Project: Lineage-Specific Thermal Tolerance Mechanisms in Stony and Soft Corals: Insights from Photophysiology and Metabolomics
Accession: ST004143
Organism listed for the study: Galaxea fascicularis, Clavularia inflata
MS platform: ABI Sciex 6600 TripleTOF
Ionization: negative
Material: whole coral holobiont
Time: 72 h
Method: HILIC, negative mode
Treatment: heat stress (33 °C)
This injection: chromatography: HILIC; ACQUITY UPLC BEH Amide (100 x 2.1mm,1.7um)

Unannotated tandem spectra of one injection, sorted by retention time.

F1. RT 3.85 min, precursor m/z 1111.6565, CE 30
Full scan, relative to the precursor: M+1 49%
795.391:12 1050.660:3 1051.615:8 1051.653:100

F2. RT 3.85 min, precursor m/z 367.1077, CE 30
59.015:100

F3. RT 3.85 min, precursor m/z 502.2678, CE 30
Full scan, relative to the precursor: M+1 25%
227.135:11 502.264:100

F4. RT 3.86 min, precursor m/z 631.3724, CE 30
587.321:17 599.314:41 599.337:10 601.363:33 631.367:100

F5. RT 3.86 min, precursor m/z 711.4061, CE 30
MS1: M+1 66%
61.988:35 136.987:5 621.299:22 621.321:71 711.407:100

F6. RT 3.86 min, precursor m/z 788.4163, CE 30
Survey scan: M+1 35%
136.994:3 405.279:5 621.301:1 728.335:4 788.412:100

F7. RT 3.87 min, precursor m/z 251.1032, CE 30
61.988:100

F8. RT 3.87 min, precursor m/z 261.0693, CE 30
61.989:34 96.666:14 96.959:100

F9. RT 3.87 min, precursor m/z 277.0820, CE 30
216.966:100

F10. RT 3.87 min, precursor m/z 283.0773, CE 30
45.992:1 59.014:14 61.989:100 201.027:4

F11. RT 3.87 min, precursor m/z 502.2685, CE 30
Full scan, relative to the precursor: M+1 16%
202.024:3 217.000:17 218.017:14 502.263:100

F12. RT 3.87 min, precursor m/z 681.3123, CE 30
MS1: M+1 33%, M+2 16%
355.007:5 355.025:9 355.041:14 565.247:3 599.314:100 599.360:13 621.312:46 681.317:30
